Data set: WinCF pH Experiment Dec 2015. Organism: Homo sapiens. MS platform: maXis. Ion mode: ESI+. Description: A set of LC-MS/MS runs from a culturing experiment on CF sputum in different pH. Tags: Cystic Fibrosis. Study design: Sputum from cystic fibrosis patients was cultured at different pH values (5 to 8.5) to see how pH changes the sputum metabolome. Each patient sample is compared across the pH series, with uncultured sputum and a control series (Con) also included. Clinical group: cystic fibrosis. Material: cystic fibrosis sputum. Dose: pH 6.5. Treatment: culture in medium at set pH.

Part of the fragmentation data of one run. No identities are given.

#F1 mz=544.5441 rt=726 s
{"mz_values": [124.0918, 125.1397, 133.0846, 149.0615, 165.0977, 181.0865, 209.1042, 211.1444, 216.9172, 223.0231, 256.2572, 280.2672, 282.2729, 283.2705, 303.3082, 316.8633, 359.2900, 371.2768, 391.2854, 399.1419, 440.1712, 485.4473, 488.4522, 489.3753, 513.5189, 516.5280, 517.5418, 518.4545, 529.4343, 529.4664, 541.2875, 541.4540, 541.5552, 542.3981, 542.5646, 544.5426], "intensity_values": [131, 141, 136, 158, 136, 144, 105, 144, 126, 122, 158, 119, 109, 112, 146, 112, 122, 131, 109, 109, 124, 141, 165, 105, 119, 100, 105, 109, 114, 117, 131, 141, 538, 109, 1000, 156]}

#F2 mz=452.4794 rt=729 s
{"mz_values": [101.0900, 118.0871, 123.1122, 125.1297, 138.1302, 170.1464, 182.1867, 213.1093, 221.0020, 228.2268, 229.2307, 239.0462, 242.2812, 247.1011, 251.0447, 256.2655, 259.0864, 280.3058, 281.1352, 284.2804, 293.1095, 312.3187, 320.1576, 329.1624, 340.3719, 352.3548, 365.2057, 366.3654, 368.2284, 389.2963, 394.2343, 399.0804, 407.8851, 450.2863, 450.4677, 452.4814], "intensity_values": [74, 153, 130, 166, 88, 70, 115, 108, 92, 103, 130, 67, 90, 97, 79, 76, 74, 99, 103, 119, 88, 128, 99, 70, 106, 110, 106, 70, 90, 119, 110, 90, 121, 67, 81, 1000]}

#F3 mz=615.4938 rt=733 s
{"mz_values": [124.0847, 137.0601, 149.0526, 164.0744, 181.0189, 218.1916, 227.0630, 229.1888, 251.1363, 254.2806, 268.2896, 285.0789, 286.3323, 295.1519, 296.2492, 303.2326, 334.3040, 337.2875, 359.2607, 452.4913, 455.2908, 490.4821, 494.5604, 525.4556, 544.5090, 557.4498, 558.4805, 559.5108, 569.5144, 571.4991, 610.3516, 612.5365, 612.7949, 613.4922, 613.5493, 615.4958], "intensity_values": [229, 233, 181, 219, 198, 208, 222, 188, 191, 191, 208, 247, 219, 174, 191, 194, 174, 184, 201, 198, 181, 194, 222, 188, 358, 208, 174, 194, 177, 194, 184, 219, 177, 267, 382, 1000]}

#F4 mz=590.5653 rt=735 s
{"mz_values": [127.1459, 153.1234, 154.1336, 179.1783, 181.0886, 215.0876, 222.8414, 231.1161, 234.1420, 264.2674, 268.2930, 272.2835, 284.2910, 292.2903, 298.2304, 307.2266, 307.3102, 308.2926, 308.3247, 309.2932, 309.3733, 311.1906, 320.3574, 325.3217, 326.3211, 347.3247, 351.3337, 494.5646, 527.4858, 529.4852, 531.4577, 572.4832, 573.6640, 576.6103, 588.5427, 590.5645], "intensity_values": [130, 150, 135, 130, 113, 140, 147, 115, 123, 152, 194, 150, 253, 123, 135, 133, 204, 1000, 182, 243, 216, 118, 118, 609, 123, 113, 108, 224, 140, 115, 128, 147, 118, 184, 182, 934]}

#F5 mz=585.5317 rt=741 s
{"mz_values": [124.0849, 130.1584, 133.0821, 135.1193, 173.1707, 222.1804, 268.2966, 277.1703, 282.3072, 286.3078, 298.3064, 299.3166, 307.3131, 308.2935, 311.2966, 312.2974, 325.3193, 327.1826, 331.1464, 423.2732, 447.3354, 452.4850, 453.4824, 462.9162, 517.6662, 526.5875, 544.5349, 562.9970, 578.2113, 581.7109, 582.5899, 582.7134, 583.4046, 583.5439, 583.5941, 585.5333], "intensity_values": [50, 42, 58, 42, 59, 44, 48, 49, 87, 58, 110, 81, 101, 270, 136, 58, 374, 57, 50, 60, 51, 62, 90, 59, 42, 43, 75, 45, 45, 64, 144, 45, 79, 47, 111, 1000]}

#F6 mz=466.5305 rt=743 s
{"mz_values": [119.0852, 124.0803, 124.1090, 139.0759, 141.0899, 146.9776, 148.9847, 176.1549, 184.1644, 187.1439, 194.0182, 202.1539, 230.1288, 240.2744, 242.2801, 249.1022, 256.1735, 261.2961, 270.3057, 271.2707, 273.1454, 277.1499, 284.3176, 296.3265, 298.3058, 312.3207, 313.3298, 317.1629, 366.4038, 374.2422, 379.2777, 406.1930, 436.4488, 463.3132, 464.4802, 466.5304], "intensity_values": [88, 74, 89, 98, 79, 110, 74, 77, 112, 86, 79, 74, 74, 91, 101, 81, 113, 76, 86, 82, 79, 91, 74, 93, 81, 91, 115, 96, 101, 81, 88, 174, 91, 100, 86, 1000]}

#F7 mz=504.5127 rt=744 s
{"mz_values": [109.0995, 124.0824, 162.1094, 164.0056, 177.0901, 190.9897, 201.0671, 217.0423, 229.1888, 252.2306, 255.1150, 256.2549, 267.1414, 279.1545, 281.1187, 311.1799, 366.1298, 383.2797, 389.2064, 389.3947, 392.3896, 396.4283, 401.3356, 428.7540, 446.4477, 457.4779, 459.0909, 459.3507, 466.4935, 477.5106, 477.5673, 500.5181, 501.5219, 502.4012, 502.5229, 504.5119], "intensity_values": [169, 146, 119, 231, 105, 129, 141, 126, 100, 122, 115, 138, 169, 134, 117, 117, 143, 103, 105, 146, 105, 105, 103, 153, 119, 105, 117, 107, 119, 126, 157, 107, 525, 134, 117, 1000]}

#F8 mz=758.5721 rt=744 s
{"mz_values": [123.1153, 125.0005, 125.0787, 132.1021, 135.0035, 149.0162, 150.0980, 159.1090, 172.1156, 184.0709, 184.1063, 185.0753, 186.0756, 188.1460, 262.1933, 268.2928, 313.2628, 331.3555, 494.5666, 522.5660, 538.5922, 541.5700, 560.5740, 579.5206, 619.5243, 620.5147, 622.5327, 689.6215, 697.4962, 697.5966, 699.6042, 756.3600, 756.5295, 756.5775, 756.8077, 758.5701], "intensity_values": [53, 44, 35, 34, 35, 37, 44, 39, 39, 1000, 54, 45, 43, 33, 43, 34, 37, 40, 39, 37, 34, 42, 40, 34, 69, 35, 35, 63, 53, 56, 52, 42, 35, 37, 49, 84]}

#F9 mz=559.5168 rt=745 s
{"mz_values": [73.8863, 124.0893, 127.1417, 130.1562, 171.0999, 181.1263, 185.0994, 235.9100, 261.1456, 263.1250, 281.2925, 282.2775, 290.2890, 294.2692, 297.2225, 298.3133, 307.3085, 308.1372, 308.2454, 308.2957, 311.2437, 321.3300, 325.3181, 349.2136, 369.0235, 385.2251, 431.2449, 514.5637, 517.3136, 522.5461, 556.0988, 556.5787, 557.4731, 557.5303, 557.5877, 559.5151], "intensity_values": [89, 94, 80, 94, 80, 98, 86, 94, 100, 88, 148, 259, 106, 86, 97, 89, 125, 80, 133, 284, 78, 100, 227, 78, 84, 106, 89, 77, 81, 133, 78, 105, 81, 98, 234, 1000]}

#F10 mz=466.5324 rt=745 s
{"mz_values": [113.0762, 120.9824, 124.0872, 126.1216, 155.1449, 157.1620, 168.1175, 172.1338, 181.0060, 195.1666, 214.2113, 221.1061, 237.1084, 241.2620, 246.2651, 254.2812, 257.2953, 258.2719, 265.1928, 273.1539, 286.2993, 287.1645, 287.3127, 305.1539, 340.2410, 343.2177, 357.1486, 409.2647, 420.2563, 446.4782, 448.0295, 460.6778, 460.7717, 464.2632, 464.4807, 466.5325], "intensity_values": [88, 112, 74, 108, 90, 122, 120, 86, 98, 112, 118, 130, 112, 110, 88, 96, 94, 64, 88, 136, 104, 84, 108, 80, 100, 68, 98, 82, 98, 134, 90, 62, 96, 80, 166, 1000]}

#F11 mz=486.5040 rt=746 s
{"mz_values": [97.1013, 123.1148, 139.1160, 161.1343, 167.1086, 179.1014, 185.1211, 203.1703, 217.1277, 217.1951, 226.9438, 235.1504, 241.2774, 243.2453, 250.0732, 256.1232, 256.2504, 259.2825, 260.2533, 269.2451, 308.3292, 363.1773, 387.2606, 421.2349, 439.3367, 442.4339, 464.1747, 465.5162, 470.4876, 483.4381, 483.5273, 484.5343, 484.9998, 486.5026], "intensity_values": [59, 151, 143, 113, 136, 83, 94, 57, 64, 81, 79, 108, 91, 87, 68, 132, 74, 70, 123, 76, 64, 79, 64, 53, 51, 83, 57, 94, 91, 53, 160, 59, 64, 1000]}

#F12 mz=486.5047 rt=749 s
{"mz_values": [124.0454, 136.0850, 144.0837, 148.9805, 158.1583, 162.9977, 167.1835, 191.1225, 223.0915, 229.0364, 256.2223, 259.1326, 260.2538, 269.1315, 269.2467, 273.1479, 286.3067, 287.3099, 291.2625, 295.1225, 301.1430, 315.1566, 325.1406, 339.1462, 342.1696, 353.1856, 361.1919, 361.2183, 394.4496, 426.4111, 458.5394, 470.2989, 471.4680, 483.4348, 484.5248, 486.5053], "intensity_values": [88, 120, 131, 127, 120, 134, 106, 100, 100, 113, 104, 106, 120, 118, 127, 113, 113, 158, 115, 156, 88, 91, 129, 165, 120, 97, 131, 161, 156, 102, 167, 147, 109, 124, 147, 1000]}

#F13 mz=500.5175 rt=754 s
{"mz_values": [114.0995, 123.0861, 148.0305, 164.0799, 167.1035, 182.1900, 189.1075, 195.0028, 219.1330, 226.9498, 227.2524, 240.2678, 241.2651, 244.2944, 254.2878, 255.2845, 259.2764, 269.3037, 272.3233, 317.3265, 339.2847, 368.3403, 372.2575, 386.3809, 405.2289, 479.5368, 480.5593, 482.4576, 484.4834, 495.5728, 497.2647, 497.5720, 498.3896, 498.4890, 498.5620, 500.5161], "intensity_values": [77, 132, 74, 122, 72, 116, 74, 94, 89, 82, 103, 159, 79, 74, 101, 103, 77, 101, 82, 86, 86, 87, 77, 82, 77, 211, 115, 137, 79, 106, 81, 734, 96, 81, 137, 1000]}

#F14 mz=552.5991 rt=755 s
{"mz_values": [207.0562, 213.1620, 226.2533, 254.2816, 256.2604, 257.0495, 257.2626, 264.2658, 266.2952, 268.3003, 270.1099, 270.2790, 282.3145, 283.3189, 284.2942, 296.3304, 297.1536, 297.2262, 298.3165, 309.2790, 313.2000, 431.3188, 464.5195, 475.5153, 492.0823, 492.4881, 492.5471, 493.5525, 495.5617, 510.4633, 532.5497, 534.5580, 535.5999, 549.5907, 550.6207, 552.6053], "intensity_values": [109, 123, 103, 434, 240, 107, 160, 147, 132, 379, 109, 145, 443, 207, 103, 345, 98, 154, 100, 122, 122, 100, 136, 114, 98, 105, 1000, 289, 113, 100, 183, 212, 107, 98, 249, 439]}

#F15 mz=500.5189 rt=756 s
{"mz_values": [56.0574, 121.0981, 124.0450, 127.1079, 137.0512, 185.9793, 197.0818, 199.1495, 208.0296, 237.0317, 241.2339, 254.2769, 255.2951, 256.1292, 256.2947, 259.2849, 269.1274, 269.3037, 272.2902, 273.2950, 282.3177, 283.3154, 320.2615, 325.2005, 337.2296, 367.4210, 370.3150, 390.2037, 458.0698, 479.5340, 481.5469, 496.5728, 497.5562, 498.4573, 498.5488, 500.5190], "intensity_values": [58, 87, 73, 94, 87, 97, 86, 77, 71, 56, 68, 124, 127, 74, 87, 77, 86, 76, 79, 68, 150, 163, 74, 65, 68, 60, 77, 71, 87, 148, 65, 61, 687, 76, 355, 1000]}

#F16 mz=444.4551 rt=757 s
{"mz_values": [121.0544, 130.1561, 135.1170, 173.0791, 175.1487, 176.0602, 181.0834, 197.1851, 205.1186, 220.0313, 293.1170, 303.1255, 313.1613, 319.2272, 319.6962, 343.2137, 352.3483, 387.2017, 419.3640, 441.4849, 442.3458, 442.4043, 442.4336, 442.4921, 444.4569], "intensity_values": [103, 86, 107, 84, 111, 80, 69, 86, 52, 75, 67, 57, 67, 82, 113, 50, 178, 98, 80, 73, 73, 90, 82, 88, 1000]}

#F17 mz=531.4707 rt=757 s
{"mz_values": [125.1367, 132.0772, 161.0964, 165.1663, 176.0681, 198.2137, 203.1078, 219.1735, 227.2552, 242.2911, 247.2080, 256.2916, 260.0158, 263.1926, 266.2523, 266.2859, 268.3005, 270.3126, 279.9638, 282.2803, 294.2719, 295.1456, 295.2890, 297.2668, 313.3267, 324.8494, 358.3666, 483.4291, 505.5706, 510.5174, 516.5449, 526.5052, 528.5403, 529.4371, 529.5154, 531.4711], "intensity_values": [374, 218, 291, 248, 296, 214, 291, 408, 233, 267, 272, 228, 252, 286, 335, 393, 291, 539, 209, 277, 228, 286, 262, 228, 248, 252, 218, 228, 228, 238, 306, 243, 471, 218, 248, 1000]}

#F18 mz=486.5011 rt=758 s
{"mz_values": [109.1015, 118.0831, 121.1013, 123.0375, 135.0569, 135.1101, 137.1280, 139.1113, 147.1128, 149.1281, 158.9614, 188.1545, 211.1295, 216.9197, 225.0997, 227.2522, 231.2433, 242.2510, 249.2250, 252.2406, 260.1377, 280.2933, 281.1360, 282.1668, 285.1903, 291.1701, 293.1647, 294.3108, 297.2943, 303.1360, 315.1804, 403.7015, 428.3474, 431.3438, 483.5410, 486.5015], "intensity_values": [168, 71, 91, 92, 91, 75, 102, 89, 146, 96, 187, 98, 79, 91, 98, 108, 104, 83, 98, 100, 87, 75, 102, 85, 77, 166, 106, 119, 83, 73, 104, 100, 92, 71, 183, 1000]}

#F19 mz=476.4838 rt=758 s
{"mz_values": [107.0847, 109.1018, 118.0874, 123.1147, 135.0061, 173.0007, 179.1013, 207.0993, 214.9654, 216.9197, 228.2302, 249.1466, 251.1241, 253.2298, 256.2672, 264.2612, 279.1429, 282.1568, 291.1464, 291.1905, 315.1698, 343.2396, 359.2817, 414.2139, 418.2372, 428.3228, 429.4013, 430.3701, 431.3355, 447.4656, 458.4765, 461.2452, 473.3419, 473.4241, 474.3589, 476.4823], "intensity_values": [99, 96, 115, 67, 113, 71, 85, 80, 115, 120, 73, 81, 73, 90, 156, 85, 81, 106, 94, 71, 76, 154, 94, 71, 69, 71, 81, 104, 67, 65, 71, 90, 83, 80, 80, 1000]}

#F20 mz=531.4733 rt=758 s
{"mz_values": [109.1018, 111.0916, 122.1022, 138.0862, 138.1119, 141.1161, 148.9752, 161.0913, 162.0971, 163.1441, 207.1021, 233.0394, 235.1731, 264.2612, 269.0884, 303.1152, 305.2405, 337.0144, 338.3441, 395.1872, 441.4056, 442.8561, 448.4628, 472.4557, 486.4016, 503.5301, 512.5227, 516.5269, 518.5303, 525.0967, 528.5344, 528.5782, 529.3234, 529.3908, 529.5010, 531.4787], "intensity_values": [509, 736, 462, 632, 396, 538, 387, 689, 406, 481, 604, 387, 415, 434, 434, 472, 387, 443, 434, 472, 387, 566, 557, 576, 425, 396, 387, 462, 415, 528, 519, 783, 443, 406, 774, 1000]}

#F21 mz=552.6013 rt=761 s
{"mz_values": [181.1928, 187.1194, 212.2379, 220.2198, 226.2550, 237.1080, 240.2664, 254.2821, 255.2816, 256.2590, 268.2940, 270.2796, 270.3146, 271.0449, 280.2695, 282.3117, 283.3187, 284.2887, 296.3281, 298.3108, 298.3367, 408.2631, 464.5089, 492.5499, 493.5539, 494.5669, 495.5607, 510.5612, 515.4153, 519.5531, 532.5453, 534.5596, 535.5479, 550.1367, 550.5515, 550.6178], "intensity_values": [120, 130, 132, 111, 189, 143, 160, 113, 195, 126, 366, 198, 197, 109, 118, 485, 183, 174, 267, 227, 115, 118, 164, 1000, 235, 174, 122, 137, 109, 109, 267, 267, 269, 122, 326, 399]}

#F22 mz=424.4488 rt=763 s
{"mz_values": [95.0473, 95.0899, 96.9227, 111.0535, 112.1118, 123.1187, 148.9335, 172.1664, 173.1361, 173.1730, 176.0649, 179.0901, 179.1425, 181.0851, 185.2069, 186.8065, 200.1963, 201.1965, 203.1355, 224.2467, 228.2205, 229.2336, 254.0996, 275.2663, 279.1519, 296.3275, 307.1423, 313.3293, 338.3393, 363.2403, 380.4278, 402.9935, 422.1886, 422.2989, 422.4378, 424.4474], "intensity_values": [91, 123, 111, 101, 85, 97, 96, 959, 70, 268, 115, 85, 111, 72, 68, 67, 161, 79, 109, 89, 84, 97, 75, 99, 72, 113, 85, 89, 109, 65, 97, 67, 109, 106, 92, 1000]}

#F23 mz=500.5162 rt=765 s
{"mz_values": [112.8919, 123.1209, 124.0933, 148.0928, 148.9771, 173.0890, 176.0675, 191.0251, 198.2242, 203.1751, 229.1974, 232.0533, 240.2790, 241.2672, 244.2575, 251.0854, 254.2829, 254.3214, 255.2805, 258.2805, 259.2740, 269.3006, 282.3195, 283.3203, 357.3538, 440.3689, 451.5016, 455.3367, 459.2562, 465.5314, 480.4424, 495.5707, 496.6688, 497.5476, 498.5479, 500.5179], "intensity_values": [97, 119, 104, 133, 91, 97, 106, 133, 110, 95, 104, 127, 161, 117, 95, 102, 110, 140, 110, 127, 144, 407, 102, 125, 100, 117, 102, 93, 97, 125, 133, 136, 95, 786, 462, 1000]}

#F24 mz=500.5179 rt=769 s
{"mz_values": [133.0958, 148.9339, 158.9589, 162.9968, 170.0716, 211.0948, 226.9496, 245.2553, 247.1768, 254.2780, 258.2785, 267.1126, 268.3011, 272.2969, 273.3049, 277.1305, 282.3271, 283.3134, 286.2990, 287.1643, 292.2532, 297.3388, 300.3389, 301.1387, 310.2658, 315.1804, 338.3806, 370.9390, 393.2886, 484.3212, 484.4087, 497.5516, 497.8541, 498.3444, 498.5522, 500.5203], "intensity_values": [106, 91, 89, 87, 92, 99, 84, 110, 87, 261, 98, 82, 82, 132, 98, 101, 159, 89, 82, 80, 94, 101, 85, 92, 85, 101, 80, 80, 85, 85, 89, 1000, 134, 108, 476, 767]}

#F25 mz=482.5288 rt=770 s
{"mz_values": [111.1146, 125.0945, 134.9992, 139.0386, 205.1471, 212.2315, 213.2376, 223.0880, 226.2499, 230.2489, 231.2433, 241.2557, 242.2912, 253.9832, 254.2803, 258.2728, 259.2776, 266.2880, 268.3063, 269.3004, 275.1946, 284.2980, 311.3418, 313.3162, 326.3417, 356.4312, 382.0632, 404.3728, 415.2787, 426.4692, 441.3012, 464.5226, 465.5217, 479.3597, 480.5237, 482.5277], "intensity_values": [101, 85, 96, 92, 146, 94, 90, 98, 234, 212, 99, 90, 122, 88, 663, 203, 223, 94, 112, 92, 101, 136, 134, 105, 146, 92, 98, 99, 125, 92, 98, 317, 156, 107, 409, 1000]}

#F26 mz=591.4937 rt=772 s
{"mz_values": [176.0673, 186.0599, 204.1764, 222.1705, 250.1317, 260.9420, 263.2430, 263.2656, 264.2664, 280.2820, 282.3159, 286.3142, 303.9901, 305.2496, 306.2734, 307.3069, 307.8949, 308.2921, 309.2954, 310.3056, 323.3020, 325.1670, 325.3214, 326.3183, 345.1559, 389.4133, 419.2116, 421.2940, 529.4965, 533.5234, 536.5674, 574.5337, 588.5181, 589.5197, 589.5786, 591.4903], "intensity_values": [124, 93, 84, 91, 89, 93, 101, 84, 139, 88, 165, 91, 96, 84, 148, 376, 86, 1000, 239, 175, 100, 93, 773, 129, 86, 105, 100, 115, 86, 88, 101, 120, 96, 163, 122, 770]}

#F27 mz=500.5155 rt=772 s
{"mz_values": [124.0910, 132.0995, 139.0263, 139.1060, 170.0528, 230.1613, 240.2642, 241.2649, 242.2746, 244.2590, 250.1128, 254.2820, 255.2828, 256.2870, 260.2841, 268.3014, 269.3029, 282.3053, 283.3121, 334.2850, 345.1559, 345.2224, 367.4043, 373.0576, 393.1844, 452.2915, 458.3871, 479.5427, 480.5450, 481.5756, 484.4766, 496.4114, 497.5450, 498.5482, 498.8823, 500.5138], "intensity_values": [116, 76, 82, 79, 85, 86, 95, 129, 82, 75, 81, 180, 191, 78, 83, 83, 89, 79, 78, 78, 89, 71, 78, 69, 91, 83, 74, 119, 117, 100, 74, 72, 1000, 390, 75, 426]}

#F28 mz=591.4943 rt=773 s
{"mz_values": [95.0763, 97.1028, 146.1086, 184.0709, 196.8608, 225.0810, 226.2486, 228.2355, 256.2590, 262.2437, 264.2639, 282.2774, 293.1978, 297.2864, 306.2701, 307.3066, 308.2910, 309.2968, 310.2998, 324.3219, 325.3191, 325.4004, 326.3272, 327.3215, 328.2539, 348.3657, 492.5457, 503.4972, 506.5752, 538.6006, 543.4048, 545.5525, 572.5681, 589.4165, 589.5397, 591.4907], "intensity_values": [135, 80, 89, 109, 77, 108, 80, 78, 80, 92, 142, 167, 96, 83, 102, 290, 1000, 123, 149, 105, 525, 86, 145, 87, 81, 81, 84, 84, 86, 89, 89, 83, 130, 151, 141, 553]}

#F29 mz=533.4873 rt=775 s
{"mz_values": [108.0537, 122.0341, 124.0871, 163.1618, 167.1445, 196.0729, 197.0763, 240.2656, 250.1831, 250.2523, 254.1290, 267.2784, 268.2608, 278.2502, 281.2926, 282.3071, 284.2838, 298.3201, 299.2513, 363.1658, 401.2687, 486.5068, 490.5051, 491.3949, 503.5345, 505.5477, 516.5045, 517.5168, 518.4987, 518.5847, 520.5865, 530.4308, 530.5222, 531.4000, 531.4741, 533.4885], "intensity_values": [390, 576, 610, 644, 407, 475, 398, 568, 517, 652, 576, 661, 881, 568, 509, 1000, 432, 661, 390, 424, 466, 424, 551, 491, 593, 856, 449, 390, 780, 534, 424, 398, 390, 746, 559, 627]}

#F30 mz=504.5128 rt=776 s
{"mz_values": [93.0715, 97.1031, 98.9215, 163.1034, 191.1851, 197.0763, 207.1850, 214.1209, 216.9138, 252.0985, 254.2811, 256.2980, 268.2965, 270.2766, 270.3028, 278.1772, 280.2967, 282.3096, 293.1306, 297.2497, 302.9733, 305.1502, 308.2870, 332.3193, 388.3643, 416.4218, 456.9601, 457.3341, 457.3978, 459.3707, 466.4976, 467.0226, 476.5477, 501.6136, 502.4873, 504.5143], "intensity_values": [55, 76, 72, 50, 73, 74, 68, 53, 51, 51, 49, 64, 50, 56, 85, 81, 49, 64, 73, 68, 51, 66, 51, 61, 48, 55, 60, 53, 69, 63, 200, 50, 72, 50, 70, 1000]}

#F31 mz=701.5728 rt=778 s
{"mz_values": [95.0863, 97.1012, 123.1125, 124.0849, 124.9966, 132.1046, 149.1354, 164.0038, 177.1142, 184.0715, 191.0944, 191.1796, 235.1258, 237.1787, 253.1032, 295.3403, 311.3102, 313.2634, 337.2881, 338.2729, 339.2853, 361.2551, 375.3281, 405.0846, 421.2509, 510.5488, 515.3528, 522.5805, 530.7925, 641.5370, 641.8819, 642.5490, 643.5209, 699.5549, 699.6312, 701.5676], "intensity_values": [119, 151, 125, 123, 102, 128, 125, 106, 174, 1000, 106, 102, 138, 130, 109, 102, 117, 102, 119, 109, 296, 125, 109, 121, 113, 109, 106, 104, 109, 128, 136, 138, 109, 119, 247, 851]}

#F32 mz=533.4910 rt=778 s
{"mz_values": [95.0844, 155.1374, 216.9196, 227.2462, 235.0892, 239.2405, 240.2593, 242.2849, 247.0892, 247.8773, 254.2335, 254.2873, 256.2566, 258.2877, 264.2773, 266.2847, 268.2965, 275.1616, 275.2935, 280.2599, 284.2921, 292.2872, 308.3010, 335.3376, 361.2702, 450.5068, 477.3683, 486.4014, 487.4542, 494.5341, 505.5407, 506.5474, 517.5439, 531.4335, 531.5409, 533.4858], "intensity_values": [306, 344, 287, 369, 306, 312, 369, 381, 394, 275, 275, 325, 344, 325, 456, 569, 494, 337, 306, 331, 406, 337, 406, 325, 325, 306, 312, 281, 431, 337, 1000, 350, 287, 381, 369, 300]}

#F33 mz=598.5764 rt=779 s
{"mz_values": [120.0852, 123.1124, 127.0631, 134.9991, 182.0932, 206.8875, 254.2905, 255.2869, 265.2722, 282.3119, 283.3266, 310.3007, 311.2920, 311.3416, 312.2951, 321.2980, 328.9791, 335.1737, 337.2003, 345.2052, 388.3355, 391.7406, 393.3752, 465.3055, 483.5207, 492.5490, 493.5471, 493.5783, 494.5527, 510.5576, 539.6176, 541.2767, 552.3962, 581.5714, 596.6161, 598.5787], "intensity_values": [149, 221, 158, 132, 166, 153, 125, 117, 130, 122, 146, 117, 1000, 125, 237, 141, 180, 127, 175, 117, 134, 120, 211, 122, 144, 259, 130, 161, 355, 218, 156, 122, 122, 132, 336, 477]}

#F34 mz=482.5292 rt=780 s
{"mz_values": [111.1188, 123.0838, 125.0211, 150.0934, 158.9639, 181.1664, 212.2344, 226.2515, 228.2332, 230.2483, 240.2656, 241.2681, 254.2820, 255.2899, 258.2762, 259.2831, 275.1320, 280.2963, 281.3011, 282.3126, 283.1261, 286.3038, 312.3239, 313.3325, 375.1703, 395.4442, 416.2759, 424.2717, 464.5180, 465.5232, 477.8134, 479.3903, 480.5127, 480.5467, 480.5872, 482.5289], "intensity_values": [22, 29, 24, 26, 23, 26, 26, 54, 22, 31, 40, 22, 256, 45, 124, 56, 28, 49, 25, 42, 32, 53, 52, 28, 31, 29, 22, 22, 208, 58, 24, 22, 72, 106, 29, 1000]}

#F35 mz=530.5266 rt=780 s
{"mz_values": [121.0632, 123.0419, 123.0904, 125.1345, 138.1026, 165.0820, 165.0999, 212.2054, 238.2515, 253.1412, 281.3093, 286.3068, 307.2827, 314.2811, 322.3534, 333.3240, 336.3359, 337.1531, 343.2323, 355.0927, 388.2782, 391.2492, 407.2441, 450.5322, 470.1943, 471.3761, 472.3434, 484.4291, 488.4742, 489.5018, 499.3723, 503.5359, 510.1089, 527.5413, 528.5458, 530.5290], "intensity_values": [323, 430, 323, 272, 297, 291, 626, 285, 272, 386, 266, 304, 367, 260, 335, 335, 380, 291, 253, 247, 310, 253, 335, 310, 240, 323, 367, 285, 1000, 374, 374, 386, 291, 696, 418, 861]}

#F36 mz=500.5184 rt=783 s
{"mz_values": [114.1336, 132.1013, 136.1219, 164.0011, 178.9898, 198.2224, 212.2318, 228.2395, 241.2745, 254.2829, 255.2810, 258.2740, 259.2785, 268.3004, 269.3060, 273.3053, 283.1231, 286.3097, 305.0361, 320.1696, 330.1924, 351.1781, 366.4240, 371.2191, 387.1749, 395.2075, 405.9379, 407.1483, 457.4029, 479.5410, 480.5291, 497.5474, 498.2896, 498.4059, 498.5520, 500.5207], "intensity_values": [88, 94, 72, 76, 78, 121, 91, 107, 86, 83, 115, 84, 139, 159, 70, 73, 73, 89, 108, 86, 80, 86, 96, 110, 91, 102, 76, 68, 75, 124, 170, 1000, 91, 86, 478, 357]}

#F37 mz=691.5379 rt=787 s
{"mz_values": [109.0723, 124.0880, 130.0967, 136.0656, 144.0757, 151.1493, 184.0711, 185.1095, 211.2097, 215.1833, 216.9194, 218.9144, 267.2245, 370.9760, 377.6527, 402.8098, 407.3470, 426.3241, 489.2010, 490.6530, 510.4483, 545.9750, 550.5151, 550.6407, 551.5184, 551.6193, 552.5280, 553.5289, 565.0391, 624.3979, 629.5298, 688.6266, 688.6667, 688.7109, 689.5664, 689.6198], "intensity_values": [57, 120, 62, 77, 74, 60, 111, 61, 66, 79, 68, 57, 79, 58, 80, 58, 65, 63, 63, 64, 63, 76, 1000, 85, 500, 83, 225, 59, 72, 65, 76, 212, 91, 58, 85, 88]}

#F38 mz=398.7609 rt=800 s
{"mz_values": [124.9988, 155.0407, 163.0142, 181.0254, 184.0723, 237.2213, 250.9357, 256.0031, 264.2686, 268.1400, 278.1437, 295.1943, 313.2062, 316.9966, 317.6660, 319.1914, 320.2033, 321.2106, 331.2147, 335.1790, 337.2047, 338.2054, 339.2175, 340.8604, 342.6796, 353.2179, 355.2175, 356.1906, 357.2354, 366.8950, 367.2614, 370.2076, 371.2602, 373.7119, 376.3027], "intensity_values": [117, 119, 152, 175, 197, 140, 147, 342, 243, 124, 115, 119, 298, 131, 119, 757, 169, 175, 239, 126, 1000, 419, 620, 115, 127, 141, 274, 152, 197, 120, 124, 154, 117, 120, 115]}

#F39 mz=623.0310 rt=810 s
{"mz_values": [120.0807, 133.0589, 140.1469, 160.9952, 179.9800, 188.9567, 198.9361, 212.0892, 220.8987, 301.1313, 349.7628, 361.8593, 402.4236, 414.2010, 414.9903, 433.7741, 433.9811, 434.3344, 441.2962, 443.1942, 445.9186, 457.0104, 477.9904, 481.2889, 483.9704, 486.7471, 506.8490, 508.7573, 508.8739, 538.8876, 540.0040, 540.9938, 550.7802, 558.0681, 571.7511, 623.0320], "intensity_values": [200, 200, 200, 272, 187, 238, 208, 187, 230, 230, 255, 187, 272, 243, 251, 289, 225, 264, 264, 243, 293, 234, 345, 213, 221, 298, 208, 259, 191, 230, 880, 191, 196, 196, 191, 1000]}

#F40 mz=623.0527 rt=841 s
{"mz_values": [126.0007, 129.9654, 132.1021, 172.0480, 183.0314, 245.0050, 270.3248, 282.9279, 289.9462, 292.8919, 318.0099, 331.2223, 331.9245, 351.3083, 351.9607, 373.9629, 408.6748, 408.9482, 415.5111, 415.9954, 467.0079, 478.0049, 499.0067, 517.1088, 525.8294, 539.2247, 540.0228, 540.0745, 541.0292, 543.0491, 578.8900, 612.8801, 620.4182, 621.4238, 621.4634, 623.0525], "intensity_values": [208, 168, 201, 133, 158, 161, 147, 229, 136, 251, 226, 247, 150, 168, 115, 172, 186, 129, 211, 183, 168, 136, 215, 104, 118, 125, 674, 147, 201, 133, 136, 197, 176, 111, 111, 1000]}
